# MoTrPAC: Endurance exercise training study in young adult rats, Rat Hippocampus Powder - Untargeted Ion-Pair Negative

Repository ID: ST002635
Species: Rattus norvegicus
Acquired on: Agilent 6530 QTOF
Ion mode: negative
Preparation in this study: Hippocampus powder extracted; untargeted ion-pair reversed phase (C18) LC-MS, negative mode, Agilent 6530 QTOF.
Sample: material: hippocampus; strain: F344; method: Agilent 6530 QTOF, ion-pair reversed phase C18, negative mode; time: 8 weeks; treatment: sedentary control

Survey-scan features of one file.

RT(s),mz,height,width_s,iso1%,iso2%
91,1050.155,4.8e3,14,28,14
92,768.118,5.5e3,13,19,-
92,929.201,4.5e3,10,29,-
93,887.154,7.5e3,12,22,-
93,1028.173,5.4e3,11,36,12
93,1169.192,4.8e3,8,29,-
94,845.108,7.6e3,12,22,9
98,444.032,6.2e3,17,-,-
107,116.929,9.1e3,56,-,-
133,151.026,1.3e4,14,-,-
142,380.177,6.0e3,9,18,-
143,374.157,2.2e4,9,20,5
143,549.215,5.5e3,7,23,-
143,436.243,4.8e3,8,-,-
144,243.062,2.5e4,11,14,-
144,283.164,5.5e3,8,-,-
145,396.139,1.1e4,10,17,-
146,487.131,2.4e4,11,25,7
182,955.972,8.1e3,4,10,-
182,982.994,5.9e3,4,18,-
183,980.016,1.1e5,4,22,6
183,1037.931,1.7e4,5,38,8
221,132.924,8.4e3,16,-,-
222,331.046,6.2e3,22,-,-
223,215.961,9.4e3,18,21,-
223,102.056,7.4e3,10,8,-
223,115.921,6.1e3,18,-,-
224,146.046,5.6e4,10,7,1
224,183.971,2.2e4,18,-,-
224,99.926,6.3e3,19,-,-
224,201.981,4.8e3,19,24,-
228,245.971,2.0e4,21,20,-
229,366.999,5.1e3,9,25,14
248,116.929,4.5e3,7,-,-
253,132.030,5.6e3,10,15,-
256,99.926,6.0e3,10,-,-
257,231.956,9.4e3,11,22,-
258,115.921,1.5e4,8,-,-
258,132.924,9.9e3,8,-,-
258,143.976,5.5e3,10,-,-
281,116.929,5.2e3,41,-,-
284,158.939,6.2e3,57,-,-
292,547.122,1.5e4,11,22,-
293,487.100,1.3e4,12,18,-
294,605.036,4.6e3,15,38,19
313,445.053,1.3e4,12,20,-
331,435.959,5.3e3,5,-,-
332,547.084,5.6e3,5,-,-
333,273.038,4.4e4,6,8,-
337,980.016,5.1e4,5,22,5
341,175.025,2.2e4,8,8,-
341,173.009,9.0e3,9,-,-
341,266.090,5.9e3,7,-,-
341,326.111,4.9e3,7,21,-
342,440.106,4.0e4,9,23,5
342,533.186,1.6e4,6,28,6
342,134.047,1.4e4,6,10,-
342,586.098,1.1e4,7,-,-
342,587.104,8.2e3,7,21,12
342,511.028,6.9e3,9,17,-
343,493.017,8.1e3,10,25,13
343,1087.324,5.4e3,8,58,27
343,380.030,4.9e3,9,29,17
353,500.126,1.5e4,5,28,5
353,191.020,8.9e3,9,10,-
353,518.136,5.2e3,6,25,-
353,639.186,5.1e3,4,29,-
354,308.099,1.9e4,6,15,3
354,617.204,1.8e4,5,22,8
354,554.149,1.6e4,4,21,-
354,245.043,1.4e4,5,-,-
356,406.076,9.7e3,4,-,-
356,298.024,6.7e3,7,-,-
357,582.068,8.0e3,5,16,-
357,639.766,6.7e3,5,11,-
357,680.045,6.3e3,5,14,-
358,194.947,6.4e4,5,-,-
358,96.970,3.9e4,5,-,-
358,292.924,3.4e4,5,-,-
358,176.936,2.6e4,5,-,-
358,390.900,2.5e4,5,-,-
358,78.960,1.5e4,5,-,-
358,488.878,1.4e4,5,-,-
358,586.854,9.3e3,4,-,-
358,560.141,5.5e3,5,35,17
361,526.824,5.0e3,11,-,-
361,624.801,4.9e3,10,-,-
363,744.760,6.3e3,9,-,-
364,532.841,5.6e3,9,-,-
366,957.970,4.7e3,24,-,-
366,136.892,4.5e3,17,-,-
373,134.895,1.3e4,17,-,-
373,955.972,1.3e4,24,22,-
374,639.011,5.4e3,12,14,-
375,519.053,1.9e4,10,15,6
375,801.064,6.1e3,11,22,-
389,1010.027,1.1e4,16,28,6
394,519.053,6.8e3,11,-,-
402,431.037,1.2e4,7,12,-
402,259.023,5.3e3,11,-,-
403,625.032,8.8e3,7,19,9
403,819.028,5.2e3,7,17,-
403,462.979,5.1e3,8,-,-
403,991.042,4.5e3,6,27,-
404,343.021,3.8e4,7,9,4
404,537.016,2.8e4,7,10,-
404,171.007,1.8e4,9,-,-
404,709.029,1.1e4,6,17,9
404,365.002,1.0e4,8,-,-
404,903.024,9.2e3,6,19,8
404,731.012,8.3e3,7,22,-
404,515.033,6.2e3,5,-,-
404,1097.020,5.7e3,6,-,-
404,925.006,5.3e3,6,-,-
404,828.988,4.5e3,6,-,-
405,558.999,7.6e3,8,12,-
408,270.932,5.1e3,7,-,-
409,672.086,2.1e4,6,40,14
409,522.055,6.7e3,6,-,-
409,694.068,5.4e3,4,31,-
409,866.082,4.8e3,4,-,-
410,500.072,3.4e4,7,18,8
410,829.137,1.6e4,7,31,23
410,1001.150,9.3e3,5,64,39
410,927.114,7.6e3,5,23,22
410,979.166,6.1e3,7,-,-
410,598.049,6.1e3,6,24,-
410,1152.193,5.1e3,5,-,-
410,755.101,4.7e3,11,37,-
410,1174.171,4.6e3,7,37,-
410,845.104,4.5e3,7,-,-
411,478.090,1.1e5,7,17,7
411,807.155,4.4e4,7,31,17
411,657.124,1.3e4,9,28,16
411,980.171,1.1e4,7,50,25
411,566.106,1.1e4,7,18,13
411,1136.220,1.1e4,5,45,30
411,823.122,9.9e3,7,33,17
411,272.089,7.9e3,8,24,-
411,404.051,7.0e3,9,-,-
411,1062.184,6.0e3,6,44,31
411,998.145,5.4e3,7,-,-
411,986.188,4.9e3,5,39,38
411,905.132,4.9e3,6,35,-
411,749.086,4.7e3,8,29,-
412,306.077,4.6e5,7,12,5
412,613.160,2.1e5,6,27,12
412,635.142,2.0e5,7,28,15
412,964.207,2.3e4,6,37,25
412,651.109,1.7e4,7,29,21
412,958.191,1.5e4,7,44,29
412,733.119,1.1e4,8,35,22
412,669.080,8.1e3,7,34,51
412,976.162,7.2e3,7,50,56
412,942.225,6.1e3,6,41,31
413,473.101,1.1e4,6,21,13
413,406.002,5.0e3,8,29,-
413,476.075,4.7e3,11,38,-
414,328.059,1.6e4,13,-,-
414,1076.198,7.2e3,6,41,-
414,166.018,5.4e3,7,-,-
414,941.128,4.6e3,7,43,22
415,769.116,1.1e4,9,35,-
415,763.099,9.5e3,7,27,20
415,607.132,5.9e3,11,34,-
415,426.035,5.2e3,15,-,-
416,418.069,1.3e4,9,18,-
416,881.109,6.4e3,8,32,22
417,440.051,2.0e4,10,15,7
417,686.019,5.7e3,9,15,-
419,1031.988,4.8e3,11,26,-
420,574.025,6.0e3,10,-,-
420,462.033,4.5e3,13,23,-
421,536.097,8.0e3,6,27,15
429,796.077,1.7e4,10,28,8
430,774.095,8.3e4,8,27,9
430,834.116,8.8e3,9,28,10
430,892.121,7.9e3,8,33,17
430,906.137,5.6e3,8,31,-
430,963.158,5.1e3,7,28,-
431,662.103,3.5e5,9,25,6
431,540.054,2.1e5,8,19,5
431,993.658,5.3e4,7,86,-
431,760.078,4.0e4,10,29,-
431,1004.648,1.2e4,8,74,-
431,932.634,5.3e3,7,64,-
432,762.028,8.2e3,9,38,14
433,684.084,1.9e4,12,29,9
434,980.017,3.9e5,3,23,5
434,955.972,2.9e4,4,23,37
434,744.105,2.6e4,11,27,-
434,1031.985,1.0e4,3,23,-
434,562.036,7.6e3,12,-,-
434,1062.017,7.3e3,3,-,-
434,782.061,5.6e3,13,36,-
434,762.077,4.8e3,10,-,-
434,805.987,4.6e3,5,-,-
435,982.991,6.2e4,4,21,5
435,1051.946,1.9e4,4,37,-
435,1037.929,1.2e4,3,-,-
435,644.039,7.4e3,11,21,-
435,725.097,6.9e3,13,34,-
436,747.080,4.9e3,9,-,-
437,985.152,3.5e4,7,40,12
437,922.131,1.5e4,8,42,11
437,322.044,4.7e3,9,-,-
438,944.112,7.5e3,8,35,14
439,1007.135,1.7e4,7,33,11
439,582.074,7.3e3,7,18,-
439,645.096,5.9e3,7,18,-
443,146.966,8.0e3,13,-,-
462,378.098,5.6e3,8,-,-
463,638.127,6.8e3,7,31,-
463,325.014,4.9e3,7,16,-
465,519.052,1.1e4,6,9,10
465,259.022,5.2e3,7,-,-
471,493.027,1.3e4,7,18,8
471,515.008,5.0e3,5,-,-
471,605.040,4.8e3,8,18,-
472,583.059,1.7e4,8,24,-
472,323.029,1.5e4,7,12,-
472,929.077,5.9e3,7,-,-
472,422.955,4.9e3,6,-,-
472,951.058,4.8e3,7,32,-
473,647.065,1.2e5,6,22,6
473,669.046,2.0e4,6,19,-
473,971.100,1.3e4,6,38,-
473,993.082,1.3e4,6,33,20
473,1015.064,8.0e3,6,35,20
473,408.006,6.7e3,7,16,-
473,345.011,5.2e3,7,-,-
474,754.023,5.1e3,6,29,12
479,686.038,2.8e4,6,21,-
479,1034.061,5.3e3,5,41,-
482,1073.079,4.4e4,6,34,12
482,695.038,3.4e4,6,28,-
482,979.947,1.9e4,6,-,-
482,1058.069,1.8e4,6,34,12
482,1080.050,1.2e4,6,46,15
482,347.016,1.1e4,8,13,-
482,622.037,5.9e3,6,24,-
483,710.048,1.1e5,6,26,6
483,725.058,9.0e4,6,25,7
483,1088.090,2.9e4,5,39,14
483,1095.060,2.5e4,6,45,16
483,1110.070,1.8e4,6,51,18
483,362.026,1.7e4,6,13,-
483,1117.041,1.4e4,6,46,15
483,732.028,1.4e4,6,29,-
483,832.009,7.0e3,9,-,-
483,1102.030,6.0e3,8,50,-
483,1133.047,5.9e3,6,47,-
483,748.038,5.7e3,6,35,-
486,748.092,4.9e3,5,29,-
488,146.966,9.9e3,16,-,-
504,61.989,4.6e3,13,-,-
505,982.992,1.4e4,28,-,-
509,1086.150,5.9e3,14,-,-
509,1169.122,4.6e3,4,-,-
510,1063.166,5.6e4,11,31,8
510,791.088,6.2e3,12,-,-
510,1073.155,6.1e3,11,-,-
511,1055.201,6.5e3,8,-,-
512,693.120,1.8e6,9,26,6
512,1040.184,7.8e5,9,41,12
512,346.056,1.7e5,10,12,2
512,565.167,2.2e4,7,25,7
512,445.981,1.9e4,9,27,-
512,708.138,1.0e4,8,-,-
512,59.960,7.3e3,6,-,-
513,444.029,5.4e3,12,17,-
514,428.059,1.8e4,14,19,-
514,1062.667,9.2e3,10,-,-
514,409.051,7.6e3,10,15,-
515,1062.164,1.5e5,11,-,-
515,715.101,8.5e4,13,28,8
516,1084.146,4.0e4,14,40,-
516,737.083,7.3e3,15,27,-
516,1073.657,5.9e3,10,-,-
516,1100.115,4.5e3,12,51,24
517,431.034,1.4e4,15,20,-
517,1078.136,1.0e4,13,44,-
517,813.073,4.5e3,14,34,-
518,546.065,5.9e3,6,25,-
518,450.041,5.3e3,15,-,-
518,510.063,5.0e3,16,31,-
519,800.078,1.0e4,10,30,12
519,1169.123,6.4e3,8,41,-
521,146.966,9.1e3,23,-,-
539,655.109,1.8e4,5,22,11
539,980.189,7.8e3,5,52,30
539,506.157,5.6e3,6,30,-
539,962.182,5.3e3,5,36,-
540,633.127,7.3e4,12,26,14
540,958.207,1.5e4,12,44,18
540,940.197,9.4e3,4,43,-
540,649.096,5.7e3,13,-,-
541,711.070,5.2e3,12,46,24
542,652.171,4.6e3,9,37,-
543,611.146,1.1e6,9,28,14
547,554.123,5.5e3,6,30,-
553,822.181,7.7e3,6,40,-
554,536.070,6.7e3,8,21,6
554,844.163,5.5e3,7,26,106
556,146.966,7.4e3,12,-,-
557,698.117,1.2e4,5,20,9
557,635.123,8.5e3,5,27,-
558,613.140,1.2e5,5,25,5
559,604.070,8.8e4,5,21,-
559,626.052,8.2e3,6,18,-
559,689.048,5.3e3,5,19,17
560,587.029,2.1e4,8,16,6
560,1192.105,1.3e4,5,36,-
560,599.194,6.7e3,6,28,-
560,1179.194,5.1e3,5,48,17
561,565.048,2.0e5,8,18,5
561,1131.102,2.5e4,5,40,13
561,1170.124,1.8e4,6,40,-
561,1153.083,1.4e4,6,37,18
561,1175.065,5.2e3,6,51,24
562,1172.128,4.9e4,5,38,15
562,1194.110,1.7e4,7,37,17
563,784.059,8.9e3,8,29,11
563,801.100,5.3e3,7,33,-
564,606.075,3.9e5,7,20,6
564,762.077,1.4e4,8,23,-
565,803.104,2.9e4,7,30,11
565,628.056,2.0e4,9,23,6
566,825.086,1.4e4,10,28,10
571,562.084,8.0e3,12,25,-
572,371.071,5.4e4,12,15,5
572,568.101,4.0e4,7,22,6
572,787.112,1.9e4,5,27,7
572,590.083,1.6e4,7,19,-
572,765.131,1.4e4,6,36,11
572,393.053,1.0e4,6,15,5
572,785.105,9.6e3,7,29,-
572,1006.123,9.2e3,5,34,16
572,984.142,6.8e3,5,31,-
572,584.069,6.0e3,7,27,-
572,781.098,5.6e3,6,-,-
572,807.087,5.2e3,6,26,-
573,588.075,2.1e4,8,18,-
573,809.094,8.9e3,6,32,11
574,174.041,2.5e4,9,11,-
577,755.094,5.1e3,6,30,-
577,777.075,4.6e3,5,30,-
578,643.042,7.2e3,7,23,-
579,558.065,1.2e5,7,18,5
579,1117.134,1.1e4,5,35,16
579,1139.117,1.0e4,5,35,16
579,580.046,9.3e3,7,21,-
579,1161.099,6.4e3,5,36,-
579,788.068,6.1e3,6,32,-
580,665.068,1.2e4,7,25,15
580,525.020,5.7e3,6,19,-
581,1001.088,1.6e4,6,35,10
581,1023.070,9.2e3,6,35,13
582,442.017,1.7e4,8,16,5
582,885.041,9.6e3,7,26,11
582,907.023,7.1e3,7,32,12
583,846.019,4.9e3,5,33,12
588,742.068,4.6e4,7,27,7
588,840.036,1.6e4,5,20,11
588,620.021,5.5e3,7,20,-
588,862.018,5.1e3,5,28,-
589,507.140,4.5e3,7,29,-
590,784.066,9.9e3,4,32,16
590,762.084,9.8e3,5,-,-
591,664.118,2.9e5,6,26,7
591,686.098,1.8e4,6,27,6
591,1026.093,1.5e4,5,31,9
591,1082.063,7.0e3,6,32,-
591,1124.062,4.8e3,5,38,-
591,1048.075,4.5e3,5,28,-
592,1004.112,2.9e4,5,35,11
593,1091.146,1.9e4,6,43,12
593,700.967,1.6e4,8,19,8
593,1062.944,5.8e3,6,22,-
593,1113.127,4.6e3,8,41,17
594,678.985,5.1e4,6,17,7
594,1106.014,2.2e4,6,26,11
594,1040.962,1.8e4,6,20,12
595,766.019,1.8e5,6,20,7
595,338.989,4.5e4,7,8,4
595,572.080,3.5e4,7,21,5
595,1127.996,2.9e4,6,31,12
595,1193.048,2.6e4,5,37,12
595,788.000,2.6e4,8,25,8
595,1149.979,7.8e3,8,36,14
596,426.023,1.1e5,8,14,3
596,853.052,8.5e4,7,28,8
596,511.000,6.2e3,11,18,-
596,999.109,5.4e3,6,31,-
597,796.029,8.2e3,6,27,12
597,448.004,5.9e3,9,18,-
597,809.982,5.7e3,9,22,-
598,875.033,1.5e4,10,31,9
598,660.976,6.7e3,6,-,-
598,693.001,4.8e3,6,19,-
